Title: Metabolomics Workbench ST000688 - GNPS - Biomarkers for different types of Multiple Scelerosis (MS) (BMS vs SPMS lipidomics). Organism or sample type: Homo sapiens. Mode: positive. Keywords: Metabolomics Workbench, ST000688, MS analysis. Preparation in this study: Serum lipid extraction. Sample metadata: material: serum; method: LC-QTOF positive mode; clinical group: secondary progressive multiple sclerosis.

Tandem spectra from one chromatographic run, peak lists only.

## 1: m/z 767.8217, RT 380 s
184.073:24 185.076:3 327.289:1 579.534:100 626.517:3 751.548:6 758.568:14 759.572:16 760.577:3

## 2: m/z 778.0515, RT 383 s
125.002:1 184.072:15 443.255:1 478.257:1 478.328:9 479.328:3 490.794:1 502.260:1 502.326:10 503.333:7 521.804:1 575.500:4 576.503:3 577.507:1 579.535:7 623.508:1 637.521:2 637.920:2 649.420:1 649.923:5 650.426:1 664.262:1 665.275:1 737.455:1 738.447:2 772.517:1 775.541:1 778.043:100

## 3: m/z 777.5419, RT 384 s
184.073:3 185.078:1 443.254:1 478.257:1 478.329:10 479.333:1 490.294:1 502.257:1 502.328:12 503.332:2 509.301:1 521.300:1 575.501:5 576.505:1 605.550:1 637.420:1 637.925:1 649.423:4 649.925:2 664.266:2 737.440:1 761.445:1 772.519:1 775.027:1 775.069:1 777.541:100

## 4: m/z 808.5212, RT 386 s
86.099:3 125.001:7 184.074:100 184.958:2 496.339:2 522.355:3 625.516:2 805.981:12

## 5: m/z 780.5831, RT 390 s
146.981:13 184.073:75 575.501:20 597.485:79 625.519:4 639.523:4 721.476:100

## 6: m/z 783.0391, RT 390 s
125.000:2 184.073:100 185.076:13 781.043:3

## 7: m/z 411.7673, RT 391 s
56.970:1 86.097:10 95.088:2 105.001:1 110.979:1 119.018:1 125.000:2 125.027:2 162.946:5 163.014:6 181.023:2 195.071:2 207.066:1 295.196:5 319.195:35 320.197:7 321.208:10 337.206:4 339.219:3 345.209:100 346.212:13 363.219:8 411.770:21

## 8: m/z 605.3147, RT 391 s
117.010:9 291.113:1 343.148:1 347.180:1 361.097:1 399.148:1 403.240:1 441.291:1 575.304:34 605.315:100

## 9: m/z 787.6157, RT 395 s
125.000:3 184.074:100 185.077:42 186.078:30 187.081:4 785.055:4

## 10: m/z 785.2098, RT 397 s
86.098:3 125.000:7 184.073:100 185.075:38 496.340:1 497.342:2 783.058:10

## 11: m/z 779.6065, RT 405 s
86.097:1 184.072:3 478.261:1 478.328:22 479.331:3 491.300:2 504.276:1 504.343:27 505.347:5 510.311:2 523.317:2 523.829:1 577.520:10 578.521:2 596.536:16 610.527:1 638.428:3 638.549:3 638.936:1 651.436:10 651.941:3 666.286:5 720.527:27 739.456:4 740.452:2 777.043:2 777.546:1 779.599:100

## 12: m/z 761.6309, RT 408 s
86.098:4 125.000:8 184.072:100 184.790:2 184.957:8 185.075:32 496.339:2 497.342:3 505.347:1 578.520:2 759.138:13 759.633:1

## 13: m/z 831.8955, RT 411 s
86.097:2 125.001:1 146.981:5 184.073:71 185.076:7 186.077:4 341.305:2 355.068:1 484.367:1 506.358:1 578.511:2 599.501:1 600.497:3 627.532:11 648.509:4 648.567:8 649.515:92 649.586:1 744.582:2 772.500:4 772.558:13 773.506:100 783.570:2 786.602:2 810.599:3 811.609:4 812.597:2 829.907:5

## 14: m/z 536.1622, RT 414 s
73.049:2 147.065:11 149.045:9 207.031:3 221.084:6 223.063:3 265.021:6 280.166:2 281.051:100 283.031:2 297.082:3 299.061:20 324.986:3 326.966:13 341.017:12 344.979:4 359.026:3 415.037:32 501.480:1 503.107:39 519.138:28 536.164:93

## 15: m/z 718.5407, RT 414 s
184.073:13 577.517:100 718.550:69

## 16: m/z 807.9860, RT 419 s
86.097:1 146.981:11 184.073:29 465.237:3 506.359:1 524.309:1 603.532:18 625.514:81 749.506:100 786.603:1 787.604:2 788.601:1 805.965:3 806.000:2

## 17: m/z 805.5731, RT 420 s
184.073:5 185.075:1 362.176:1 443.257:1 502.328:11 503.330:2 504.310:1 504.344:1 506.359:10 507.361:2 521.301:1 603.533:5 604.534:1 622.487:1 663.437:5 663.937:2 664.269:1 665.453:1 665.955:1 746.477:1 746.538:1 765.473:2 805.572:100

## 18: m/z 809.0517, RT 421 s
86.097:1 125.000:2 146.981:4 184.073:100 185.076:1 603.533:2 604.538:5 625.515:9 626.519:23 749.508:9 750.512:31 791.642:3 806.966:1 807.029:2

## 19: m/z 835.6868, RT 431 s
146.981:7 184.072:51 630.551:13 651.530:11 652.534:76 775.522:8 776.526:100 832.902:4

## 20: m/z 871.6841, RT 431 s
86.098:3 184.073:12 185.078:1 198.088:1 433.371:1 630.553:2 651.542:1 652.535:4 776.523:2 800.616:7 812.611:9 813.617:62 835.585:2 835.608:2 868.883:2 871.686:100

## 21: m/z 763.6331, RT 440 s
86.098:2 125.000:4 184.073:100 185.076:34 511.357:1 761.139:6

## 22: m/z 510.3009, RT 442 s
104.108:2 184.072:4 492.527:9 510.298:100

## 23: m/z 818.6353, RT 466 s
125.001:4 146.983:1 184.074:46 185.077:5 186.076:8 187.080:1 188.082:2 264.281:1 586.601:1 612.615:1 630.616:1 635.533:2 635.627:4 653.594:1 759.531:7 759.585:1 759.620:5 760.586:8 789.110:1 789.618:1 795.677:2 813.692:5 818.638:100

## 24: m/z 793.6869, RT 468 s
86.098:1 125.000:5 166.064:1 184.073:37 186.076:1 264.268:2 580.647:1 586.584:4 610.608:11 652.595:6 734.603:27 735.525:2 750.611:3 787.666:2 787.704:1 793.677:100

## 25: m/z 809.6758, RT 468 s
626.584:52 750.577:100 807.044:2

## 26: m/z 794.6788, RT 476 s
184.072:23 186.072:2 264.267:8 265.274:2 266.275:1 282.276:1 389.301:5 406.308:2 597.493:1 605.563:1 611.500:1 611.577:1 611.614:7 613.608:3 614.620:6 616.624:1 632.620:3 734.597:4 735.483:2 735.502:1 735.532:8 735.607:11 792.024:1 794.675:100

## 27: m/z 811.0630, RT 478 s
125.000:1 146.982:3 184.073:100 185.076:6 262.252:2 264.268:2 606.555:2 612.602:2 613.614:1 626.584:5 627.529:2 627.588:26 628.535:5 628.592:26 630.616:6 631.618:6 649.629:2 750.573:3 751.529:3 751.579:35 752.526:11 752.586:59 776.584:1 786.600:2 787.667:4 792.670:8 793.673:18 809.016:3

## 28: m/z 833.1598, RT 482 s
184.073:9 359.258:1 361.275:1 387.291:1 517.855:1 518.352:1 612.606:3 613.610:3 630.619:4 631.620:4 649.520:1 650.519:5 650.578:3 650.636:1 766.534:1 774.088:1 774.511:5 774.575:10 774.636:2 792.562:1 803.625:7 804.125:4 815.576:1 830.470:1 830.984:1 831.003:1 833.158:100

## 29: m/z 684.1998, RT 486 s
73.047:1 147.068:1 149.044:1 207.031:2 221.083:6 223.063:1 225.044:1 239.096:1 266.997:2 281.052:4 285.005:1 295.106:2 299.060:1 341.017:19 355.070:14 359.027:6 400.979:1 400.995:1 415.038:1 429.089:31 445.125:1 489.052:2 648.628:2 666.638:5 667.170:1 684.202:100

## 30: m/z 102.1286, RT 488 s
53.005:1 57.073:2 58.068:12 59.898:1 60.047:56 60.083:32 61.065:1 61.071:1 63.026:1 72.082:2 74.099:6 102.129:100

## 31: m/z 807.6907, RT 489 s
184.073:2 594.614:1 600.605:1 618.620:1 624.502:1 624.566:3 624.624:8 748.495:1 748.564:3 748.618:23 807.691:100

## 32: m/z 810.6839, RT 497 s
146.981:6 184.073:88 605.546:10 626.583:7 627.530:33 627.586:49 630.618:7 669.617:8 750.576:10 751.522:36 751.578:100 808.026:4

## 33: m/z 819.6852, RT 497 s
184.073:6 185.077:2 186.077:2 627.529:1 627.594:1 630.608:1 636.557:1 636.626:5 640.605:1 751.513:1 751.577:1 760.529:3 760.614:11 761.590:1 761.621:1 778.601:1 801.681:1 815.697:1 816.710:1 817.008:1 819.695:100

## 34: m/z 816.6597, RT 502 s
86.098:2 125.000:5 184.073:100 185.075:38 798.693:13 814.062:8

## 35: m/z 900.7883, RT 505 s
86.097:4 184.072:2 198.088:3 695.631:1 717.615:2 829.716:5 841.607:10 900.788:100

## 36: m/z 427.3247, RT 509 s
55.059:1 81.079:1 95.087:1 118.920:1 121.103:3 136.929:1 139.110:3 154.942:1 162.946:17 166.063:1 180.958:6 184.073:6 185.117:10 222.020:3 240.034:3 262.980:2 263.257:2 264.269:16 265.273:1 295.208:3 297.247:1 317.226:3 340.255:1 344.980:7 406.339:1 418.323:20 418.824:20 427.327:100

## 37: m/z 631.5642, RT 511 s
250.252:5 251.255:4 252.268:9 253.271:5 262.252:59 263.255:44 264.268:100 265.272:74 280.263:8 281.265:7 282.279:13 283.281:11 601.610:12 613.609:47 631.564:63

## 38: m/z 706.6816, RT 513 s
59.062:14 135.116:1 184.073:4 262.252:1 263.235:2 308.294:1 337.230:1 407.316:8 409.330:25 411.344:9 435.345:9 461.361:2 463.379:3 489.392:13 491.407:3 517.426:7 519.439:6 545.454:5 573.488:7 601.519:7 629.538:3 630.616:3 647.548:2 648.632:1 671.558:1 689.571:5 704.395:1 706.680:100

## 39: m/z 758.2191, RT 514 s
147.065:1 149.044:1 184.073:21 207.032:1 221.083:4 225.044:1 239.094:1 266.999:1 281.050:17 285.012:1 295.103:1 299.062:4 326.966:1 341.019:7 344.975:1 355.069:6 359.028:2 369.122:1 400.986:1 415.037:6 429.088:11 475.005:1 503.105:16 563.075:1 758.221:100

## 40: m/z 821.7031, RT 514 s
184.071:1 614.624:1 632.630:1 638.583:3 638.639:8 761.608:1 762.457:1 762.576:5 762.633:18 821.707:100

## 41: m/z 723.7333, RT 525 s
59.063:5 88.112:24 355.185:2 551.331:8 607.388:17 608.577:2 618.612:9 632.631:2 636.638:7 663.447:34 664.453:7 664.491:7 706.494:26 723.736:100

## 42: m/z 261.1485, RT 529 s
56.968:7 98.976:100 99.883:9 99.978:30 116.986:14 135.114:2 140.003:34 140.957:3 140.973:8 141.005:24 141.032:3 143.055:3 159.031:16 159.052:5 160.000:14 160.035:8 200.971:12 201.024:3 203.110:6 220.054:10 243.214:15

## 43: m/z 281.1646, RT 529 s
57.071:1 58.077:1 65.040:2 104.991:1 109.101:1 121.030:4 121.042:3 122.031:4 123.034:9 133.106:1 149.023:62 150.026:84 151.028:100 161.027:1 205.086:2 206.089:7 207.092:13 281.166:19

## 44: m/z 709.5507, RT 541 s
59.063:1 88.113:1 323.197:1 341.208:7 407.316:1 408.319:1 409.331:3 410.335:3 411.347:5 412.351:5 435.346:3 436.350:6 437.363:1 438.364:1 464.380:1 468.412:1 520.447:1 522.460:1 549.487:1 550.490:5 575.502:1 576.507:4 604.537:2 646.648:2 650.506:1 664.460:1 692.592:1 709.552:100

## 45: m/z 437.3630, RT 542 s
71.087:3 83.084:2 85.100:2 88.114:2 95.086:1 99.082:1 113.062:2 135.117:1 149.020:1 149.029:1 217.051:2 217.063:1 235.062:3 239.096:1 253.077:2 261.045:19 279.055:14 377.127:35 395.137:13 437.362:100

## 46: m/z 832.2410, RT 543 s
146.981:1 184.072:21 185.076:5 186.078:2 221.082:4 267.000:2 281.050:5 285.010:2 295.107:1 299.062:2 341.019:3 355.070:24 415.033:3 429.089:4 503.110:5 533.427:1 577.129:3 601.513:2 627.537:1 649.513:22 772.607:7 773.507:32 814.708:2 815.202:3 815.717:2 829.901:3 830.026:2 832.240:100

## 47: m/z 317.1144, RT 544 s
69.070:5 98.978:17 128.952:13 256.963:100 274.975:51

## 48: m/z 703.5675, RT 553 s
124.998:1 184.072:16 335.218:2 343.262:1 559.480:1 563.444:1 585.452:1 615.474:1 671.660:1 678.403:1 680.621:33 685.567:1 685.669:1 686.647:1 703.574:100

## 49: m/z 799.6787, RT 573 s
184.072:30 465.393:3 467.403:9 487.366:6 489.382:8 496.428:8 513.380:7 515.403:3 541.399:2 547.457:2 569.458:2 575.496:6 597.483:7 599.477:2 599.501:2 767.733:2 769.623:100 781.657:13 797.048:3

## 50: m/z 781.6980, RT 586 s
59.062:2 155.142:1 183.175:2 184.072:6 211.205:2 239.236:2 265.255:2 467.413:31 481.421:2 493.429:28 495.441:12 521.456:22 523.476:6 527.457:2 547.470:2 549.492:20 576.504:2 577.520:20 579.521:1 580.529:4 597.480:3 598.492:5 598.553:3 620.572:3 722.478:8 746.615:3 746.646:2 781.693:100

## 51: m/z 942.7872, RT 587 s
201.163:6 203.178:7 267.208:7 269.225:8 285.222:7 287.236:8 311.259:6 335.254:5 337.273:13 339.288:14 361.276:7 575.502:5 577.513:6 595.473:7 597.488:51 599.505:7 619.474:5 621.486:96 623.504:100 643.470:8 645.487:15 647.502:17 671.499:9 907.728:6 925.729:38
